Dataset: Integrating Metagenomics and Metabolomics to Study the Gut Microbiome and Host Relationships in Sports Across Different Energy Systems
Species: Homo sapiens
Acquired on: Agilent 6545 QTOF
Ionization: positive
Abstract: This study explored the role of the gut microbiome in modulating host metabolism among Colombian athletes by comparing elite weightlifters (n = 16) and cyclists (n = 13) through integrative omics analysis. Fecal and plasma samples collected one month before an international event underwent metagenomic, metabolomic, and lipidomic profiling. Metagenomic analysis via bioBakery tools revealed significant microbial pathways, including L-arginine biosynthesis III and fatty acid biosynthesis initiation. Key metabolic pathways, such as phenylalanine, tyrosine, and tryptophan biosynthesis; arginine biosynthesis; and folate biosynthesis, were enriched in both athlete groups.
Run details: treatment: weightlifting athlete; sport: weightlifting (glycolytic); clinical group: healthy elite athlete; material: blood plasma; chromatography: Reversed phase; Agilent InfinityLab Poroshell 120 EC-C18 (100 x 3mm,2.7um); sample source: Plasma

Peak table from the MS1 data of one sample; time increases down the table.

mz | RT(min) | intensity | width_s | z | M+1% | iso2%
584.262 | 7.59 | 3.3e3 | 4 | - | - | -
737.957 | 7.59 | 2.6e3 | 12 | - | - | -
919.784 | 7.59 | 2.2e3 | 13 | - | - | -
583.255 | 7.59 | 1.9e3 | 4 | - | - | -
738.066 | 7.59 | 1.9e3 | 10 | - | - | -
804.934 | 7.59 | 1.9e3 | 6 | - | - | -
664.064 | 7.59 | 1.6e3 | 22 | - | - | -
643.379 | 7.59 | 1.2e3 | 7 | - | - | -
737.734 | 7.61 | 5.0e3 | 7 | - | - | -
737.623 | 7.61 | 4.2e3 | 13 | - | - | -
830.200 | 7.61 | 2.3e3 | 13 | - | - | -
948.510 | 7.61 | 2.1e3 | 13 | - | - | -
93.984 | 7.61 | 1.8e3 | 4 | - | - | -
830.326 | 7.61 | 1.5e3 | 19 | - | - | -
920.070 | 7.61 | 1.2e3 | 18 | - | - | -
948.225 | 7.63 | 4.5e3 | 13 | - | - | -
829.447 | 7.63 | 2.9e3 | 9 | 1 | 44 | -
737.512 | 7.63 | 2.7e3 | 12 | 3 | 112 | -
829.325 | 7.63 | 1.4e3 | 12 | - | - | -
209.118 | 7.64 | 6.5e3 | 5 | 1 | 18 | -
463.306 | 7.64 | 3.5e3 | 5 | - | - | -
251.128 | 7.64 | 3.4e3 | 5 | - | - | -
663.863 | 7.64 | 1.4e3 | 20 | - | - | -
664.164 | 7.64 | 1.2e3 | 10 | - | - | -
412.284 | 7.68 | 2.2e3 | 6 | - | - | -
430.296 | 7.68 | 1.4e3 | 6 | - | - | -
414.301 | 7.69 | 2.7e3 | 6 | 1 | 39 | -
432.312 | 7.69 | 1.8e3 | 5 | - | - | -
626.354 | 7.71 | 3.0e3 | 4 | 1 | 34 | -
210.185 | 7.71 | 1.6e3 | 4 | - | - | -
207.175 | 7.73 | 2.1e3 | 33 | - | - | -
484.291 | 7.76 | 1.3e3 | 4 | - | - | -
165.091 | 7.78 | 1.3e3 | 6 | - | - | -
177.128 | 7.79 | 3.1e3 | 5 | - | - | -
328.248 | 7.81 | 4.0e3 | 8 | 1 | 27 | -
585.271 | 7.81 | 3.3e3 | 4 | - | - | -
149.024 | 7.81 | 2.7e3 | 4 | - | - | -
586.275 | 7.81 | 2.1e3 | 3 | - | - | -
173.096 | 7.83 | 1.3e3 | 4 | - | - | -
737.514 | 7.84 | 1.4e3 | 15 | - | - | -
198.186 | 7.86 | 3.8e3 | 5 | - | - | -
100.957 | 7.86 | 1.7e3 | 14 | - | - | -
257.175 | 7.88 | 5.7e3 | 4 | - | - | -
233.190 | 7.88 | 5.5e3 | 4 | 1 | 18 | -
275.201 | 7.88 | 4.9e3 | 4 | - | - | -
249.222 | 7.88 | 2.5e3 | 15 | - | - | -
360.275 | 7.89 | 1.9e3 | 4 | - | - | -
263.201 | 7.89 | 1.5e3 | 4 | - | - | -
347.222 | 7.94 | 2.0e3 | 5 | - | - | -
105.070 | 7.96 | 1.3e3 | 5 | - | - | -
107.049 | 7.97 | 6.1e3 | 5 | 1 | 10 | -
318.079 | 7.97 | 2.9e3 | 5 | - | - | -
447.312 | 7.97 | 2.3e3 | 4 | - | - | -
429.301 | 7.97 | 2.2e3 | 5 | - | - | -
147.081 | 7.97 | 2.1e3 | 5 | - | - | -
163.112 | 7.97 | 1.1e3 | 9 | - | - | -
334.123 | 7.99 | 3.7e3 | 4 | 1 | 19 | -
295.063 | 7.99 | 2.7e3 | 4 | - | - | -
384.274 | 7.99 | 2.4e3 | 5 | - | - | -
487.226 | 7.99 | 2.0e3 | 4 | - | - | -
261.082 | 7.99 | 1.9e3 | 4 | - | - | -
205.123 | 8.01 | 1.7e3 | 6 | - | - | -
149.060 | 8.01 | 1.7e3 | 10 | - | - | -
223.133 | 8.02 | 5.7e3 | 5 | - | - | -
95.086 | 8.02 | 2.4e3 | 11 | - | - | -
250.178 | 8.04 | 4.4e3 | 10 | - | - | -
228.196 | 8.04 | 1.6e3 | 14 | - | - | -
211.170 | 8.06 | 2.5e3 | 10 | - | - | -
193.159 | 8.06 | 1.7e3 | 10 | - | - | -
123.117 | 8.06 | 1.5e3 | 12 | - | - | -
299.236 | 8.06 | 1.4e3 | 12 | - | - | -
173.096 | 8.06 | 1.2e3 | 10 | - | - | -
175.148 | 8.07 | 1.4e3 | 13 | - | - | -
165.164 | 8.09 | 1.4e3 | 13 | - | - | -
121.072 | 8.09 | 1.2e3 | 31 | - | - | -
340.249 | 8.11 | 4.6e3 | 3 | - | - | -
109.101 | 8.11 | 4.0e3 | 14 | 1 | 13 | -
222.113 | 8.11 | 1.4e3 | 12 | - | - | -
261.055 | 8.14 | 6.4e3 | 4 | - | - | -
260.047 | 8.14 | 4.5e3 | 5 | - | - | -
195.101 | 8.14 | 2.0e3 | 4 | - | - | -
465.320 | 8.14 | 1.3e3 | 8 | - | - | -
344.026 | 8.16 | 1.3e3 | 7 | - | - | -
128.950 | 8.16 | 1.1e3 | 11 | - | - | -
279.094 | 8.17 | 5.7e3 | 5 | 1 | 24 | -
225.043 | 8.17 | 3.2e3 | 6 | - | - | -
513.339 | 8.17 | 2.9e3 | 9 | 1 | 18 | -
223.064 | 8.17 | 2.4e3 | 6 | - | - | -
207.032 | 8.17 | 1.3e3 | 11 | - | - | -
262.217 | 8.21 | 1.3e3 | 5 | - | - | -
77.039 | 8.22 | 4.5e3 | 5 | - | - | -
141.001 | 8.22 | 1.4e3 | 5 | - | - | -
95.049 | 8.22 | 1.3e3 | 7 | - | - | -
330.265 | 8.25 | 3.0e3 | 4 | - | - | -
225.196 | 8.27 | 2.8e3 | 4 | - | - | -
718.277 | 8.29 | 1.4e3 | 6 | - | - | -
97.953 | 8.29 | 1.2e3 | 17 | - | - | -
90.903 | 8.30 | 1.7e3 | 12 | - | - | -
601.265 | 8.30 | 1.7e3 | 5 | - | - | -
289.216 | 8.32 | 3.9e3 | 4 | - | - | -
288.290 | 8.32 | 1.8e3 | 6 | - | - | -
416.316 | 8.34 | 3.5e3 | 5 | 1 | 28 | -
129.070 | 8.34 | 3.4e3 | 4 | - | - | -
269.049 | 8.34 | 2.7e3 | 5 | - | - | -
275.065 | 8.34 | 2.6e3 | 5 | - | - | -
143.083 | 8.34 | 2.2e3 | 3 | - | - | -
301.065 | 8.34 | 1.9e3 | 5 | - | - | -
127.054 | 8.34 | 1.7e3 | 5 | - | - | -
346.009 | 8.34 | 1.6e3 | 39 | - | - | -
544.191 | 8.34 | 1.6e3 | 4 | - | - | -
243.032 | 8.34 | 1.6e3 | 4 | - | - | -
243.006 | 8.34 | 1.6e3 | 16 | - | - | -
312.108 | 8.34 | 1.5e3 | 4 | - | - | -
615.041 | 8.34 | 1.3e3 | 4 | - | - | -
157.064 | 8.34 | 1.1e3 | 9 | - | - | -
141.070 | 8.35 | 8.5e3 | 4 | - | - | -
458.081 | 8.35 | 7.3e3 | 4 | - | - | -
737.231 | 8.35 | 7.3e3 | 4 | - | - | -
342.092 | 8.35 | 7.3e3 | 5 | - | - | -
152.062 | 8.35 | 6.2e3 | 5 | - | - | -
169.065 | 8.35 | 5.5e3 | 4 | - | - | -
515.115 | 8.35 | 5.5e3 | 4 | 1 | 31 | -
284.058 | 8.35 | 5.2e3 | 4 | - | - | -
470.118 | 8.35 | 4.6e3 | 4 | - | - | -
128.062 | 8.35 | 4.3e3 | 4 | - | - | -
325.051 | 8.35 | 3.5e3 | 4 | - | - | -
230.094 | 8.35 | 3.1e3 | 5 | - | - | -
186.125 | 8.35 | 2.8e3 | 4 | - | - | -
503.166 | 8.35 | 2.7e3 | 4 | - | - | -
273.021 | 8.35 | 2.7e3 | 4 | - | - | -
799.129 | 8.35 | 2.0e3 | 4 | - | - | -
744.201 | 8.35 | 1.8e3 | 4 | - | - | -
314.097 | 8.35 | 1.6e3 | 6 | - | - | -
310.076 | 8.35 | 1.6e3 | 4 | - | - | -
287.059 | 8.35 | 1.5e3 | 4 | - | - | -
303.029 | 8.35 | 1.4e3 | 4 | - | - | -
599.249 | 8.35 | 1.4e3 | 7 | - | - | -
253.085 | 8.35 | 1.3e3 | 4 | - | - | -
155.049 | 8.37 | 1.7e3 | 5 | - | - | -
630.023 | 8.37 | 1.2e3 | 4 | - | - | -
194.118 | 8.39 | 4.4e3 | 50 | 1 | 21 | -
271.275 | 8.40 | 3.2e3 | 3 | - | - | -
249.222 | 8.42 | 3.6e3 | 12 | - | - | -
463.305 | 8.42 | 1.5e3 | 8 | 1 | 44 | -
233.117 | 8.44 | 2.5e3 | 5 | - | - | -
149.060 | 8.44 | 1.9e3 | 6 | - | - | -
273.109 | 8.45 | 2.6e3 | 5 | - | - | -
305.048 | 8.45 | 2.4e3 | 4 | - | - | -
321.091 | 8.45 | 2.4e3 | 4 | - | - | -
75.974 | 8.45 | 1.4e3 | 6 | - | - | -
285.292 | 8.49 | 3.5e3 | 4 | - | - | -
988.064 | 8.50 | 1.4e3 | 8 | - | - | -
106.992 | 8.52 | 2.2e3 | 17 | - | - | -
1079.553 | 8.52 | 2.1e3 | 7 | - | - | -
981.397 | 8.52 | 1.9e3 | 5 | 3 | 284 | -
883.657 | 8.52 | 1.8e3 | 10 | - | - | -
342.264 | 8.54 | 7.8e3 | 7 | 1 | 27 | -
365.278 | 8.54 | 5.0e3 | 4 | - | - | -
981.616 | 8.54 | 4.6e3 | 7 | - | - | -
981.506 | 8.54 | 4.5e3 | 9 | - | - | -
981.837 | 8.54 | 3.7e3 | 10 | - | - | -
357.280 | 8.54 | 2.1e3 | 7 | - | - | -
1079.677 | 8.54 | 2.1e3 | 8 | - | - | -
959.491 | 8.54 | 1.2e3 | 5 | - | - | -
883.556 | 8.54 | 1.2e3 | 4 | - | - | -
981.948 | 8.55 | 3.5e3 | 9 | - | - | -
1079.805 | 8.55 | 1.6e3 | 6 | - | - | -
883.757 | 8.55 | 1.4e3 | 12 | - | - | -
883.854 | 8.55 | 1.3e3 | 5 | - | - | -
1063.421 | 8.55 | 1.2e3 | 7 | - | - | -
988.279 | 8.55 | 1.2e3 | 9 | - | - | -
1079.429 | 8.57 | 2.3e3 | 9 | - | - | -
887.554 | 8.58 | 2.9e3 | 8 | - | - | -
887.656 | 8.58 | 2.6e3 | 5 | - | - | -
1079.177 | 8.58 | 2.2e3 | 7 | - | - | -
1093.369 | 8.58 | 1.7e3 | 8 | - | - | -
992.156 | 8.58 | 1.4e3 | 6 | - | - | -
959.605 | 8.58 | 1.3e3 | 9 | - | - | -
1093.055 | 8.60 | 8.0e3 | 8 | 2 | 95 | -
985.833 | 8.60 | 6.7e3 | 9 | 3 | 143 | -
1093.684 | 8.60 | 5.3e3 | 7 | - | - | -
887.754 | 8.60 | 3.4e3 | 6 | - | - | -
887.454 | 8.60 | 2.3e3 | 12 | - | - | -
982.174 | 8.60 | 2.1e3 | 11 | 3 | 133 | -
1093.606 | 8.60 | 2.0e3 | 9 | 3 | 124 | -
986.223 | 8.60 | 1.8e3 | 10 | 2 | 174 | -
982.507 | 8.60 | 1.7e3 | 5 | - | - | -
1093.498 | 8.60 | 1.4e3 | 11 | - | - | -
988.612 | 8.60 | 1.2e3 | 11 | - | - | -
288.323 | 8.62 | 5.8e3 | 8 | - | - | -
1092.931 | 8.62 | 5.2e3 | 9 | 2 | 169 | -
971.875 | 8.62 | 2.1e3 | 7 | - | - | -
968.288 | 8.62 | 1.6e3 | 4 | 3 | 91 | -
986.112 | 8.62 | 1.5e3 | 5 | 3 | 105 | -
882.195 | 8.62 | 1.4e3 | 9 | - | - | -
147.078 | 8.62 | 1.4e3 | 12 | - | - | -
977.943 | 8.62 | 1.2e3 | 11 | - | - | -
1064.426 | 8.62 | 1.1e3 | 10 | - | - | -
1099.679 | 8.62 | 1.1e3 | 7 | - | - | -
881.853 | 8.63 | 8.5e3 | 8 | - | - | -
